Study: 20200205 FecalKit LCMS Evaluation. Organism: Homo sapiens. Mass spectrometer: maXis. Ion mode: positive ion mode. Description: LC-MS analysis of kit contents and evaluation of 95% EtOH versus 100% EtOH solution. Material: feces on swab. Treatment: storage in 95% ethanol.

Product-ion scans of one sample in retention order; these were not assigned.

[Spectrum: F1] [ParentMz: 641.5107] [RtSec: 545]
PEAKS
145.0392 0.48
237.2059 0.72
294.2296 1.00
312.2433 0.30
338.3045 0.28
381.2669 0.46
399.2781 0.46
623.4971 0.80
624.4984 0.32
641.5058 0.31

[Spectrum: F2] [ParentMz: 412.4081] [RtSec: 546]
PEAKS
128.0409 0.05
133.0776 0.05
137.0288 0.09
177.0714 0.06
196.1071 0.05
197.1169 0.05
203.0932 0.05
280.0970 0.05
408.7419 0.06
412.4084 1.00

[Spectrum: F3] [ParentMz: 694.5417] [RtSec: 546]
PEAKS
159.0961 0.06
175.1302 0.05
201.1433 0.06
321.2483 0.08
339.2583 0.12
340.2609 0.04
414.2950 1.00
415.2981 0.30
416.3057 0.05
694.5457 0.09

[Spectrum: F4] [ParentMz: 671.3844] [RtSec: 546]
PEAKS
123.0144 0.09
161.1122 0.16
222.1053 0.08
301.2447 0.07
326.2621 0.07
414.2945 0.12
613.5536 0.07
668.5696 0.10
669.5521 0.09
671.3820 1.00

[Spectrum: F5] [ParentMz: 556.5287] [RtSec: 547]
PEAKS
252.2572 0.13
264.2562 0.13
270.2666 0.13
520.5027 0.06
536.4978 0.19
537.5072 0.17
538.5175 0.56
539.5202 0.19
553.2882 0.07
556.5272 1.00

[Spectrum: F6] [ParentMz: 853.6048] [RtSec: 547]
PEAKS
413.2292 0.16
478.5155 0.16
515.3111 0.17
685.4782 0.41
849.7234 0.16
851.5394 0.14
851.5978 0.36
851.6683 0.17
851.9477 0.24
853.6120 1.00

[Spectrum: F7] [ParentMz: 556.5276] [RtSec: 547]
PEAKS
83.0555 0.04
252.2534 0.13
270.2673 0.27
520.5046 0.18
521.5075 0.04
538.5178 0.54
539.5239 0.20
553.2864 0.06
553.3200 0.04
556.5266 1.00

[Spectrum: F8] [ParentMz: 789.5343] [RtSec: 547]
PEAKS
101.0694 0.11
195.1304 0.09
325.1560 0.08
626.5699 0.09
729.5124 0.10
730.5230 0.09
786.4397 0.11
786.5319 0.10
787.4023 0.15
789.5353 1.00

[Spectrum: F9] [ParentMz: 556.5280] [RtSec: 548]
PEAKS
81.0379 0.05
240.2507 0.05
252.2543 0.15
270.2660 0.27
288.2774 0.05
520.5051 0.13
521.5106 0.05
538.5178 0.49
539.5210 0.23
556.5289 1.00

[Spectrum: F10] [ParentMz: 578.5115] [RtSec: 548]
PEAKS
279.2277 0.07
293.2780 0.05
364.1717 0.06
367.1720 0.06
541.4532 0.05
575.4579 0.08
575.5162 0.06
576.3107 0.05
576.4653 0.07
578.5124 1.00

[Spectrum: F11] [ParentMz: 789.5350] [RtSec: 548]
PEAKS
117.0660 0.17
151.0542 0.27
233.1547 0.14
340.2547 0.12
606.6169 0.14
620.4356 0.12
627.4694 0.13
628.5654 0.11
774.6576 0.11
789.5308 1.00

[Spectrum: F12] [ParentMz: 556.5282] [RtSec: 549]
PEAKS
252.2540 0.09
253.2572 0.03
270.2659 0.23
288.2787 0.03
312.2794 0.03
520.5040 0.08
521.5103 0.03
538.5178 0.51
539.5241 0.19
556.5278 1.00

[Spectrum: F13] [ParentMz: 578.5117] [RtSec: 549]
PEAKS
97.0723 0.05
177.1485 0.05
352.2397 0.07
558.4492 0.06
561.4880 0.05
575.3705 0.05
576.4499 0.12
576.5090 0.09
576.5406 0.08
578.5102 1.00

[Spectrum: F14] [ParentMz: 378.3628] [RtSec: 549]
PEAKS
105.0063 0.05
153.0296 0.05
203.0823 0.06
209.0634 0.10
285.2445 0.05
301.1193 0.08
321.1600 0.12
349.2066 0.05
376.2462 0.11
378.3660 1.00

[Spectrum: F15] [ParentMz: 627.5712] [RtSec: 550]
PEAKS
355.2570 0.55
371.1008 0.18
609.5635 0.54
610.5710 0.18
624.0327 0.36
625.2699 0.17
625.3087 0.19
625.4177 0.25
625.4808 1.00
625.5609 0.49

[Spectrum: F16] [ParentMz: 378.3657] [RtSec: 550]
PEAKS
81.0369 0.02
123.0550 0.02
140.0924 0.02
147.0934 0.03
179.0481 0.02
209.0644 0.03
221.1021 0.02
290.2538 0.03
323.1349 0.02
378.3662 1.00

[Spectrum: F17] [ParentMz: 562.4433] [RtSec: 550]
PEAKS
251.1113 0.11
279.2239 0.10
282.2636 0.14
310.2997 0.14
320.2057 0.14
559.4769 0.17
559.5359 0.11
560.4269 0.19
560.4738 0.20
562.4440 1.00

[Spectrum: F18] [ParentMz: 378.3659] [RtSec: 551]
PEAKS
81.9715 0.03
101.0358 0.03
149.1084 0.05
231.1942 0.03
249.1614 0.03
317.1400 0.04
358.2764 0.04
366.7014 0.03
376.2768 0.03
378.3661 1.00

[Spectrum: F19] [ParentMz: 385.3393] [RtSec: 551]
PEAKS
97.0357 0.31
109.0372 0.11
123.0904 0.10
151.0888 0.10
191.0568 0.08
311.1340 0.08
383.1487 0.08
383.2382 0.08
383.2689 0.11
385.3407 1.00

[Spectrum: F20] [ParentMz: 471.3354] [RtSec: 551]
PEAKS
124.9945 0.08
126.0348 0.06
132.9983 0.34
197.0632 0.07
279.1088 0.09
287.2025 0.06
323.1823 0.06
383.2833 0.10
469.3516 0.09
471.3349 1.00

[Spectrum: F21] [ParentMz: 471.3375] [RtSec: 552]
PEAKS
132.9991 0.44
180.0959 0.04
204.1062 0.04
239.0732 0.04
267.1152 0.06
383.2775 0.08
384.2880 0.05
403.1671 0.04
469.2284 0.04
471.3357 1.00

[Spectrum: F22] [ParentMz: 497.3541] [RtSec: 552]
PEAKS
132.9985 0.24
134.0030 0.07
163.0520 0.07
232.1221 0.06
253.0889 0.05
423.2282 0.05
495.2172 0.05
495.2563 0.07
495.5732 0.05
497.3551 1.00

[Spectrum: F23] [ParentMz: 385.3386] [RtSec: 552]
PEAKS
97.0361 0.11
109.0374 0.13
137.0329 0.07
197.0588 0.04
255.1108 0.03
367.3303 0.05
383.1541 0.03
383.1935 0.04
383.2744 0.04
385.3395 1.00

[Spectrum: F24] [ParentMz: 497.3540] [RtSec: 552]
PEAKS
123.0152 0.04
132.9986 0.30
197.0579 0.06
265.0912 0.04
325.1524 0.05
410.2996 0.05
417.2581 0.04
495.2204 0.06
495.2427 0.07
497.3562 1.00

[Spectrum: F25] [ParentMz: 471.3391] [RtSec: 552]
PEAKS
104.9658 0.06
106.9175 0.06
124.0602 0.11
132.9982 0.14
237.0954 0.06
267.1096 0.08
337.1275 0.07
468.2988 0.07
469.1868 0.08
471.3365 1.00

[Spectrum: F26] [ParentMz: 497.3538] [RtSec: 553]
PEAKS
132.9990 0.27
134.0032 0.04
237.0954 0.07
283.1062 0.05
367.1705 0.04
409.2997 0.05
494.5678 0.08
495.2197 0.08
495.2507 0.06
497.3547 1.00

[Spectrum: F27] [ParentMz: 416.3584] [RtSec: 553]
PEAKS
135.0533 0.05
138.0432 0.06
150.0453 0.15
151.0527 1.00
152.0574 0.13
177.0695 0.13
191.0863 0.16
205.1065 0.08
414.3750 0.05
416.3594 0.99

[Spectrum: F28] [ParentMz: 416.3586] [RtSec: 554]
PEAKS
122.0491 0.03
135.0591 0.05
150.0462 0.18
151.0529 0.75
152.0551 0.04
191.0864 0.17
191.1301 0.03
273.0706 0.03
339.2686 0.03
416.3599 1.00

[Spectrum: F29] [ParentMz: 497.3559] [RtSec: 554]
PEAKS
132.9997 0.31
134.0067 0.08
167.0451 0.09
182.0774 0.08
209.0602 0.09
223.0756 0.11
235.1149 0.08
295.0996 0.10
495.2652 0.16
497.3493 1.00

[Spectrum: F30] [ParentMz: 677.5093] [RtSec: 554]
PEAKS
124.0596 0.05
397.2672 0.07
398.2723 0.04
410.2309 0.04
435.2725 0.04
590.4702 0.04
591.4882 0.04
674.4611 0.04
675.4931 0.41
677.5095 1.00

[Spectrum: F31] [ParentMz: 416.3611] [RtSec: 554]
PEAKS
150.0444 0.14
151.0530 1.00
152.0572 0.15
178.0714 0.06
191.0876 0.20
209.0558 0.07
414.2190 0.07
414.3033 0.16
414.3616 0.07
416.3592 0.86

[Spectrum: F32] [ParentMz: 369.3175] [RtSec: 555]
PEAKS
171.0670 0.03
172.0768 0.07
174.0931 0.05
186.0956 0.10
187.1032 0.29
188.1058 0.08
199.1034 0.05
354.2946 0.06
367.1643 0.06
369.3175 1.00

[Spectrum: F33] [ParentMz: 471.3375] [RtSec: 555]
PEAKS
104.9642 0.28
137.0323 0.04
157.0627 0.03
211.0577 0.03
252.1159 0.04
253.0872 0.03
383.1658 0.03
407.2401 0.03
411.3395 0.04
471.3366 1.00

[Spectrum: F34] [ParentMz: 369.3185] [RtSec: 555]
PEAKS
137.0334 0.03
172.0776 0.04
186.0939 0.09
187.1031 0.34
199.1071 0.03
354.2932 0.03
367.1210 0.04
367.1682 0.05
367.2023 0.04
369.3186 1.00

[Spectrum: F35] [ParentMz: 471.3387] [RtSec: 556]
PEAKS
104.9640 0.21
109.0769 0.02
166.1488 0.02
219.8160 0.02
411.3137 0.03
412.3045 0.03
468.4301 0.02
469.1940 0.07
469.2424 0.03
471.3366 1.00

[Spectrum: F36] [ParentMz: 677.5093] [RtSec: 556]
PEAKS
187.1311 0.02
348.2397 0.03
357.2717 0.04
397.2618 0.02
435.2728 0.04
564.4961 0.07
590.4623 0.03
674.5831 0.02
675.5032 0.02
677.5092 1.00

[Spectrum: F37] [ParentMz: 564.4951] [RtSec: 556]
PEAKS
159.0606 0.06
264.2523 0.30
277.1298 0.07
282.2597 0.09
324.1418 0.07
508.2569 0.06
550.5246 0.07
561.4586 0.10
562.4838 0.08
564.4969 1.00

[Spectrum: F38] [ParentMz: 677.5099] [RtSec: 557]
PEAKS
435.2772 0.05
564.4963 0.02
590.4722 0.05
591.4769 0.02
659.4943 0.04
674.5765 0.03
675.3657 0.02
675.5004 0.03
675.5385 0.03
677.5090 1.00

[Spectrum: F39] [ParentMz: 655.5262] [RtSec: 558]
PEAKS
145.0368 0.45
308.2487 1.00
309.2516 0.28
330.2556 0.31
355.2552 0.28
395.2836 0.32
413.2919 0.34
637.5095 0.46
653.5095 0.36
655.5272 0.83

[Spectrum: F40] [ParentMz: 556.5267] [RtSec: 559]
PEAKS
266.2715 0.15
267.2750 0.04
284.2797 0.14
312.2472 0.07
326.2923 0.06
330.2527 0.04
520.5052 0.12
538.5184 0.44
539.5183 0.27
556.5295 1.00

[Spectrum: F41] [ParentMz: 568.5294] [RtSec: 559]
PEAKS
95.0564 0.20
124.0605 0.13
223.0871 0.15
252.2548 0.19
264.2581 1.00
265.2603 0.24
266.2645 0.19
550.5129 0.30
551.5262 0.24
565.2989 0.13

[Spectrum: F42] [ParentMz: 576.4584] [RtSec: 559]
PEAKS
123.0174 0.05
213.1528 0.03
263.1176 0.03
299.2385 0.03
561.4918 0.04
573.2585 0.04
573.4077 0.04
573.4823 0.07
574.5350 0.04
576.4619 1.00

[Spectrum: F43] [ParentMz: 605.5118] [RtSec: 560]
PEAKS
321.2289 0.29
322.2341 0.10
326.2845 0.10
559.4835 0.15
602.4580 0.11
602.5594 0.13
603.2950 0.19
603.4379 0.47
603.4894 1.00
605.5107 0.96

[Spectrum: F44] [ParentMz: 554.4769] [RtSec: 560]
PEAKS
254.2280 0.12
264.2529 0.15
284.2851 0.16
299.3310 0.10
312.2424 0.39
520.5134 0.10
538.5129 0.34
551.2994 0.13
551.6326 1.00
552.6324 0.41

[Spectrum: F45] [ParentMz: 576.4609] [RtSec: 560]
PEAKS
139.0500 0.05
151.1212 0.04
181.0613 0.05
326.3058 0.04
431.2272 0.06
445.2598 0.04
573.3103 0.04
573.5356 0.08
573.5811 0.05
576.4600 1.00

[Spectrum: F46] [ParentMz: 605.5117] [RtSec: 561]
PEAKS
138.1190 0.02
196.0874 0.02
235.1160 0.02
323.2435 0.11
587.5099 0.05
602.3456 0.02
602.5461 0.03
603.4365 0.09
603.4985 0.23
605.5094 1.00

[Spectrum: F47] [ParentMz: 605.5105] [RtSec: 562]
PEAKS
124.0593 0.04
137.0323 0.03
181.0653 0.03
321.2246 0.03
323.2464 0.12
324.2488 0.03
585.4900 0.03
603.2731 0.03
603.4669 0.14
605.5123 1.00

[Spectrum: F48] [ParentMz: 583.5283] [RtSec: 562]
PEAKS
123.0570 0.26
163.1290 0.22
199.1529 0.23
209.0588 0.25
247.2235 0.31
265.2388 1.00
283.2490 0.87
525.3113 0.24
581.3214 0.36
583.5288 0.32

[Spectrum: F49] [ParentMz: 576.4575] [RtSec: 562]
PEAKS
171.1139 0.03
335.2437 0.03
429.2203 0.03
511.3661 0.04
573.2917 0.04
573.4943 0.03
573.5601 0.03
574.3012 0.03
574.5458 0.03
576.4600 1.00

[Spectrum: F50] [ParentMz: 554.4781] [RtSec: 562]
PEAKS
76.0078 0.19
135.0913 0.19
237.2060 0.18
264.2550 0.51
312.2433 1.00
330.2549 0.45
536.5002 0.40
537.5047 0.18
551.6289 0.89
552.6371 0.18

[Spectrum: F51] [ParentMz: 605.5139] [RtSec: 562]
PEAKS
76.0635 0.07
95.0576 0.08
123.0166 0.06
223.0752 0.07
323.2431 0.22
587.4842 0.08
602.5067 0.07
603.4476 0.19
603.5082 0.13
605.5118 1.00

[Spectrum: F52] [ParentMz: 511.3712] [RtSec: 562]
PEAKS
123.0163 0.10
147.0167 0.40
181.0617 0.10
211.0835 0.09
237.0881 0.10
253.0896 0.08
409.2988 0.10
509.2354 0.19
509.3110 0.08
511.3699 1.00

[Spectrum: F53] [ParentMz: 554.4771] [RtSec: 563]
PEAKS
237.2059 0.26
264.2544 0.27
312.2424 1.00
313.2477 0.19
330.2517 0.44
536.4979 0.20
537.5054 0.15
551.6295 0.65
552.6293 0.17
554.4786 0.18

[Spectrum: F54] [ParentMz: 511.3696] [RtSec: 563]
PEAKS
123.0193 0.13
147.0139 0.52
169.0261 0.12
339.1318 0.16
494.4872 0.12
495.4962 0.15
509.1747 0.10
509.2476 0.16
509.3170 0.11
511.3705 1.00

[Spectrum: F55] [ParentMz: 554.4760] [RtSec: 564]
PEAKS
76.0058 0.11
237.2081 0.12
264.2568 0.16
312.2422 1.00
313.2477 0.19
330.2580 0.45
536.5031 0.26
551.6293 0.59
552.6385 0.18
554.4794 0.25

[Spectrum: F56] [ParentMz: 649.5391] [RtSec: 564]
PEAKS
123.0180 0.05
211.0812 0.05
344.2225 0.06
405.2619 0.05
445.2658 0.11
511.3674 0.05
646.5068 0.10
647.4276 0.07
647.5164 0.17
649.5381 1.00

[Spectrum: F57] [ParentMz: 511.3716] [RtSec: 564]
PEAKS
123.0185 0.10
137.0318 0.09
147.0144 0.16
197.0555 0.09
237.0953 0.13
256.2543 0.08
475.4356 0.11
509.2269 0.18
509.2731 0.15
511.3722 1.00

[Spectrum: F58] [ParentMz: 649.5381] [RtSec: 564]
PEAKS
247.1521 0.03
344.2173 0.04
445.2648 0.06
485.3571 0.03
631.0137 0.03
646.5135 0.04
647.3140 0.05
647.4147 0.03
647.4912 0.11
649.5384 1.00

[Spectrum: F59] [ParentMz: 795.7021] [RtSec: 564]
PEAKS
269.1214 0.12
409.3365 1.00
410.3385 0.52
411.3492 0.11
427.3491 0.49
428.3478 0.22
791.6121 0.15
792.5823 0.29
793.6088 0.16
795.7040 0.25

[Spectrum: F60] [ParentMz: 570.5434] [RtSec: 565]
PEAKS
109.0741 0.08
266.2690 0.22
284.2831 0.34
510.4834 0.17
535.5282 0.09
552.5339 0.57
553.5382 0.13
567.2760 0.09
568.3929 0.07
570.5444 1.00
